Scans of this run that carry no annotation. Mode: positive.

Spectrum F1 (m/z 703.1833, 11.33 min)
1) 389.255; 66
2) 409.271; 75
3) 438.292; 83
4) 447.296; 93
5) 467.313; 81
6) 496.333; 74
7) 505.337; 68
8) 563.379; 69
9) 679.463; 84
10) 701.479; 100

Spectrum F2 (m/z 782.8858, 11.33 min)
1) 99.088; 58
2) 117.098; 100
3) 175.139; 88
4) 233.181; 53
5) 438.292; 59
6) 468.303; 61
7) 497.323; 66
8) 621.420; 52
9) 737.504; 58
10) 779.530; 56

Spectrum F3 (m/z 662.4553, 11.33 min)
1) 175.138; 90
2) 389.253; 70
3) 438.295; 100
4) 447.296; 93
5) 467.310; 73
6) 496.335; 67
7) 505.333; 85
8) 525.351; 92
9) 563.373; 65
10) 621.418; 81

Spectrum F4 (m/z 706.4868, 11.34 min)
1) 389.254; 6
2) 409.270; 7
3) 438.291; 7
4) 447.296; 7
5) 467.312; 8
6) 496.334; 7
7) 505.337; 6
8) 621.420; 7
9) 679.461; 7
10) 706.487; 100

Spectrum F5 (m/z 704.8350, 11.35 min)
1) 389.254; 72
2) 409.271; 72
3) 438.291; 92
4) 447.296; 100
5) 467.311; 91
6) 496.333; 75
7) 505.337; 86
8) 563.378; 91
9) 621.420; 85
10) 679.462; 99

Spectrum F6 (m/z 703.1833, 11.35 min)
1) 389.254; 71
2) 409.271; 89
3) 438.292; 100
4) 447.296; 95
5) 467.312; 91
6) 496.332; 84
7) 505.337; 82
8) 563.379; 77
9) 621.420; 80
10) 679.462; 91

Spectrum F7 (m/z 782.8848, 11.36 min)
1) 117.098; 100
2) 157.129; 67
3) 175.139; 91
4) 468.302; 58
5) 496.331; 55
6) 497.324; 61
7) 526.347; 62
8) 555.362; 55
9) 679.460; 72
10) 737.501; 59

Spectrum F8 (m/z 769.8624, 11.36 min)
1) 117.098; 4
2) 438.293; 4
3) 446.289; 4
4) 467.311; 4
5) 475.310; 4
6) 504.330; 5
7) 720.832; 4
8) 721.164; 5
9) 737.504; 4
10) 769.861; 100

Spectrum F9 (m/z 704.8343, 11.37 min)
1) 389.253; 70
2) 409.270; 79
3) 438.290; 91
4) 447.295; 100
5) 467.311; 82
6) 496.332; 74
7) 505.337; 85
8) 563.378; 78
9) 621.420; 76
10) 679.461; 95

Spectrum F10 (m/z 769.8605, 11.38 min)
1) 117.098; 5
2) 175.138; 4
3) 446.287; 4
4) 447.294; 4
5) 475.310; 4
6) 504.328; 4
7) 505.336; 4
8) 721.162; 4
9) 737.501; 4
10) 769.861; 100

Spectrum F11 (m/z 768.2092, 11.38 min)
1) 117.098; 100
2) 175.138; 86
3) 446.288; 65
4) 447.295; 67
5) 467.312; 63
6) 504.330; 60
7) 721.159; 68
8) 737.501; 60
9) 764.852; 65
10) 765.186; 68

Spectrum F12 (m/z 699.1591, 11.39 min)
1) 117.098; 78
2) 389.254; 80
3) 409.271; 71
4) 438.291; 84
5) 447.295; 100
6) 496.332; 69
7) 505.336; 97
8) 563.378; 76
9) 621.419; 81
10) 679.462; 83

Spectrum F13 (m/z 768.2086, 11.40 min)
1) 117.098; 100
2) 175.139; 56
3) 446.288; 68
4) 447.295; 57
5) 467.309; 63
6) 475.311; 65
7) 504.331; 62
8) 505.337; 67
9) 563.379; 74
10) 679.462; 58

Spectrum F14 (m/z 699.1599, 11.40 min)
1) 117.098; 82
2) 389.254; 71
3) 409.270; 69
4) 438.291; 86
5) 447.295; 100
6) 467.313; 77
7) 505.337; 92
8) 563.377; 92
9) 621.420; 77
10) 679.462; 79

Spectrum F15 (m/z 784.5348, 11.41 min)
1) 117.097; 4
2) 175.139; 4
3) 438.292; 5
4) 439.284; 4
5) 447.292; 4
6) 468.303; 5
7) 497.325; 4
8) 526.343; 5
9) 555.366; 4
10) 784.537; 100

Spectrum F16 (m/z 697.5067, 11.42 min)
1) 117.098; 93
2) 380.250; 62
3) 389.255; 65
4) 409.273; 80
5) 438.292; 94
6) 447.296; 100
7) 467.311; 85
8) 496.333; 64
9) 505.337; 79
10) 621.419; 72

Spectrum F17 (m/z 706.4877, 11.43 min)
1) 389.254; 5
2) 409.271; 6
3) 438.292; 6
4) 447.296; 6
5) 467.312; 6
6) 496.333; 5
7) 505.338; 5
8) 621.421; 6
9) 679.463; 7
10) 706.488; 100

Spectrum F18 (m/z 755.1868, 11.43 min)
1) 117.098; 5
2) 419.266; 4
3) 447.296; 4
4) 453.298; 6
5) 482.317; 5
6) 540.361; 5
7) 706.157; 6
8) 706.488; 9
9) 706.823; 6
10) 755.187; 100

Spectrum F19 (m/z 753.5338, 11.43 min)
1) 117.098; 77
2) 438.293; 56
3) 453.299; 68
4) 482.318; 66
5) 706.157; 100
6) 706.488; 100
7) 706.824; 82
8) 750.180; 60
9) 750.514; 87
10) 750.849; 57

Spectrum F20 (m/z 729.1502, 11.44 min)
1) 706.154; 92
2) 706.489; 100
3) 706.823; 65
4) 707.157; 33
5) 707.493; 13
6) 707.830; 5
7) 725.498; 7
8) 725.835; 7
9) 726.166; 6
10) 726.493; 3

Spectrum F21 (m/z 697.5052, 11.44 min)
1) 117.098; 86
2) 389.255; 77
3) 409.271; 76
4) 438.292; 74
5) 447.296; 100
6) 467.312; 73
7) 496.334; 68
8) 505.336; 85
9) 563.380; 62
10) 621.422; 63

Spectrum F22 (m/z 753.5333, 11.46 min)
1) 117.097; 83
2) 175.138; 72
3) 438.291; 53
4) 453.297; 58
5) 482.316; 59
6) 706.152; 93
7) 706.488; 100
8) 706.822; 74
9) 737.501; 56
10) 750.510; 58

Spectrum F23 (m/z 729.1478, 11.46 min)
1) 706.152; 86
2) 706.487; 100
3) 706.821; 67
4) 707.155; 33
5) 707.490; 13
6) 707.829; 4
7) 725.498; 15
8) 725.832; 17
9) 726.167; 12
10) 726.499; 5

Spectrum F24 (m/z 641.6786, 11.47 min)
1) 117.098; 5
2) 438.293; 5
3) 447.292; 4
4) 467.310; 4
5) 496.331; 5
6) 525.355; 6
7) 534.349; 6
8) 563.368; 4
9) 621.423; 5
10) 641.682; 100

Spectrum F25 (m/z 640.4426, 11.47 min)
1) 117.097; 84
2) 389.249; 70
3) 438.291; 89
4) 447.295; 71
5) 460.307; 93
6) 467.308; 100
7) 467.811; 77
8) 496.836; 72
9) 505.326; 80
10) 518.343; 71

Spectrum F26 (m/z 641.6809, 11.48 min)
1) 133.094; 5
2) 409.272; 5
3) 438.290; 9
4) 447.290; 6
5) 460.306; 4
6) 467.310; 7
7) 496.330; 6
8) 525.358; 5
9) 639.394; 5
10) 641.681; 100

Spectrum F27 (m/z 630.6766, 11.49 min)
1) 158.970; 3
2) 226.955; 5
3) 438.291; 3
4) 467.315; 5
5) 489.334; 4
6) 496.334; 4
7) 518.347; 4
8) 519.338; 3
9) 547.366; 3
10) 630.673; 100

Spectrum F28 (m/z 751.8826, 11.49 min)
1) 424.278; 89
2) 438.291; 91
3) 453.295; 88
4) 467.311; 84
5) 482.317; 100
6) 511.338; 84
7) 679.461; 75
8) 706.154; 74
9) 706.488; 78
10) 737.502; 74

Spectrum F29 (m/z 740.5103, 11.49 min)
1) 117.097; 6
2) 431.283; 6
3) 460.304; 7
4) 489.325; 7
5) 679.464; 6
6) 720.829; 12
7) 721.162; 12
8) 721.497; 8
9) 737.505; 6
10) 740.510; 100

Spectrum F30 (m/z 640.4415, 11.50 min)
1) 117.097; 63
2) 349.189; 59
3) 409.268; 67
4) 438.290; 88
5) 447.296; 75
6) 467.313; 100
7) 496.331; 78
8) 525.350; 59
9) 554.371; 67
10) 563.363; 81

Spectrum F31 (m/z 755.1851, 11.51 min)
1) 117.098; 4
2) 409.271; 4
3) 424.275; 4
4) 438.292; 4
5) 447.296; 4
6) 453.297; 5
7) 482.319; 5
8) 496.333; 4
9) 511.339; 4
10) 755.186; 100

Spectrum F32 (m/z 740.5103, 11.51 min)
1) 117.097; 5
2) 431.284; 5
3) 438.291; 5
4) 460.304; 5
5) 489.326; 5
6) 496.334; 6
7) 720.826; 7
8) 721.163; 5
9) 737.502; 6
10) 740.511; 100

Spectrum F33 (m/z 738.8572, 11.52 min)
1) 175.139; 48
2) 409.272; 43
3) 433.282; 49
4) 447.296; 48
5) 460.306; 44
6) 489.324; 41
7) 735.499; 86
8) 735.840; 100
9) 736.172; 61
10) 736.503; 50

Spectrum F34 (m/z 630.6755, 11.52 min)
1) 158.972; 6
2) 226.958; 8
3) 409.268; 5
4) 438.291; 4
5) 447.297; 3
6) 467.314; 5
7) 496.329; 6
8) 525.355; 3
9) 595.366; 3
10) 630.676; 100

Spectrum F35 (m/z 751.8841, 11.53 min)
1) 117.098; 85
2) 175.139; 73
3) 409.271; 75
4) 424.276; 87
5) 453.295; 100
6) 467.312; 75
7) 482.318; 83
8) 511.338; 80
9) 540.357; 82
10) 737.504; 80

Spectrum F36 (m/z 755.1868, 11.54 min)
1) 117.098; 4
2) 409.271; 3
3) 424.276; 5
4) 438.293; 4
5) 447.296; 4
6) 453.298; 4
7) 467.313; 4
8) 482.318; 4
9) 511.339; 4
10) 755.187; 100

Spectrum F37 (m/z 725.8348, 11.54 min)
1) 409.271; 9
2) 438.293; 10
3) 447.296; 9
4) 467.313; 9
5) 679.462; 8
6) 706.153; 43
7) 706.488; 50
8) 706.824; 30
9) 707.156; 13
10) 725.835; 100

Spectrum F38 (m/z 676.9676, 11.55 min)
1) 133.093; 69
2) 175.140; 69
3) 446.292; 57
4) 526.340; 57
5) 555.366; 61
6) 674.457; 63
7) 674.706; 100
8) 674.952; 73
9) 675.457; 70
10) 676.966; 77

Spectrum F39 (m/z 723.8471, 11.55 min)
1) 447.296; 11
2) 467.313; 10
3) 706.156; 27
4) 706.489; 25
5) 706.823; 11
6) 720.830; 77
7) 721.163; 100
8) 721.499; 72
9) 721.833; 29
10) 722.167; 14

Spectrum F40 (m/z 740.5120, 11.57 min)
1) 117.098; 4
2) 409.269; 4
3) 431.284; 4
4) 438.291; 5
5) 447.297; 4
6) 460.304; 5
7) 467.313; 4
8) 489.324; 5
9) 737.504; 4
10) 740.511; 100

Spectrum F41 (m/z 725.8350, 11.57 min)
1) 389.255; 6
2) 409.271; 8
3) 438.291; 9
4) 447.296; 8
5) 467.312; 8
6) 496.333; 7
7) 706.152; 17
8) 706.487; 19
9) 706.822; 12
10) 725.835; 100

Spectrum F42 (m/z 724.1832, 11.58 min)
1) 438.293; 22
2) 447.295; 23
3) 467.312; 25
4) 505.337; 22
5) 706.154; 44
6) 706.488; 34
7) 720.831; 64
8) 721.164; 100
9) 721.496; 70
10) 721.832; 31

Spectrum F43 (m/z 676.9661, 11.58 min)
1) 117.098; 81
2) 157.128; 63
3) 438.294; 72
4) 467.317; 78
5) 468.300; 80
6) 475.305; 87
7) 525.351; 70
8) 563.370; 78
9) 674.700; 100
10) 675.450; 93

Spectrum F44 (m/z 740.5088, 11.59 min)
1) 431.283; 5
2) 438.291; 5
3) 447.296; 4
4) 460.305; 4
5) 467.312; 4
6) 489.325; 4
7) 496.331; 4
8) 518.345; 4
9) 737.502; 4
10) 740.510; 100

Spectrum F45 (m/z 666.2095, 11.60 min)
1) 226.955; 44
2) 409.272; 32
3) 410.262; 37
4) 438.289; 43
5) 453.297; 36
6) 504.330; 35
7) 663.441; 47
8) 663.692; 50
9) 663.945; 47
10) 666.212; 100

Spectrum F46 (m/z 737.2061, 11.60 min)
1) 117.098; 76
2) 402.263; 82
3) 409.271; 84
4) 431.281; 95
5) 438.291; 93
6) 447.294; 86
7) 460.304; 100
8) 467.312; 96
9) 489.324; 100
10) 496.334; 92

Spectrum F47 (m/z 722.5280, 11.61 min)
1) 409.270; 72
2) 438.291; 80
3) 447.295; 71
4) 467.312; 78
5) 496.332; 63
6) 505.336; 57
7) 525.354; 58
8) 563.379; 58
9) 679.461; 59
10) 720.828; 100

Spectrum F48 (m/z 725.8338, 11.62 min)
1) 409.271; 8
2) 438.291; 8
3) 447.296; 7
4) 467.312; 8
5) 496.333; 7
6) 505.337; 6
7) 525.354; 6
8) 621.418; 5
9) 679.461; 6
10) 725.835; 100

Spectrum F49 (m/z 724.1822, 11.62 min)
1) 409.269; 83
2) 438.291; 96
3) 447.296; 100
4) 467.311; 100
5) 496.333; 96
6) 505.337; 83
7) 563.378; 79
8) 621.419; 77
9) 679.461; 92
10) 721.164; 89

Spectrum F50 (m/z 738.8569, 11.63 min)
1) 117.098; 77
2) 409.270; 68
3) 431.282; 76
4) 438.292; 75
5) 447.294; 72
6) 460.304; 100
7) 467.310; 74
8) 489.322; 77
9) 621.421; 73
10) 679.461; 77

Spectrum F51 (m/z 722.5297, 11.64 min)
1) 409.270; 87
2) 438.291; 100
3) 447.295; 86
4) 467.312; 97
5) 496.332; 85
6) 505.337; 73
7) 525.353; 70
8) 563.377; 66
9) 621.418; 67
10) 679.460; 87

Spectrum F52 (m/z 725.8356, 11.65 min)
1) 409.271; 6
2) 438.292; 8
3) 447.296; 6
4) 467.312; 7
5) 496.333; 7
6) 505.337; 6
7) 525.353; 5
8) 621.422; 5
9) 679.462; 6
10) 725.835; 100

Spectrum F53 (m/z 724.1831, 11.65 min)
1) 409.271; 80
2) 438.292; 99
3) 447.297; 91
4) 467.312; 100
5) 496.334; 79
6) 505.337; 79
7) 525.355; 65
8) 563.378; 71
9) 621.420; 76
10) 679.463; 88

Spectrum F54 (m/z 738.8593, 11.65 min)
1) 117.098; 85
2) 409.271; 83
3) 431.284; 89
4) 433.280; 78
5) 438.290; 80
6) 447.296; 80
7) 460.304; 100
8) 467.312; 89
9) 518.346; 79
10) 679.464; 86

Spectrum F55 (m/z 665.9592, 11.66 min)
1) 226.957; 61
2) 409.271; 32
3) 446.291; 32
4) 467.311; 34
5) 496.336; 48
6) 525.350; 37
7) 554.375; 38
8) 663.447; 37
9) 663.700; 42
10) 665.959; 100

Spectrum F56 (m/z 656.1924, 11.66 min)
1) 117.098; 4
2) 133.093; 3
3) 417.266; 4
4) 424.278; 3
5) 439.279; 3
6) 447.290; 4
7) 482.316; 4
8) 496.336; 3
9) 652.691; 4
10) 656.192; 100

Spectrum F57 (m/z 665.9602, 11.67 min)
1) 117.097; 48
2) 226.958; 48
3) 438.287; 41
4) 467.313; 57
5) 489.319; 40
6) 496.334; 71
7) 505.333; 48
8) 583.396; 54
9) 663.439; 59
10) 665.960; 100

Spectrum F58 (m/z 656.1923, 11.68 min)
1) 117.098; 3
2) 157.130; 3
3) 389.251; 3
4) 447.295; 3
5) 489.325; 4
6) 496.330; 3
7) 533.353; 3
8) 540.360; 3
9) 652.687; 3
10) 656.192; 100

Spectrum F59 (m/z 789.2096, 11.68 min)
1) 117.097; 4
2) 175.140; 4
3) 417.269; 4
4) 446.290; 4
5) 475.308; 4
6) 504.329; 4
7) 505.338; 4
8) 740.175; 4
9) 740.508; 6
10) 789.209; 100

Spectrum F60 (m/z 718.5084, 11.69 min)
1) 117.098; 79
2) 438.292; 91
3) 447.297; 100
4) 467.312; 92
5) 496.333; 76
6) 505.337; 92
7) 525.354; 71
8) 563.378; 77
9) 621.420; 75
10) 679.463; 70

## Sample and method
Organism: Mus musculus
MS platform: impact
Extract: 50% methanol
Latitude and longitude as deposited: 32.84 N, 117.26 W
Time: day 64 post-infection
Treatment: Trypanosoma cruzi infection (CL+Luc)
Material: feces
Infection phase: post
Health: Chagas disease (infected)
Method: LC-MS C18 positive ESI, maXis Impact
Keywords: Chagas, fecal, Trypanosoma cruzi
Accession: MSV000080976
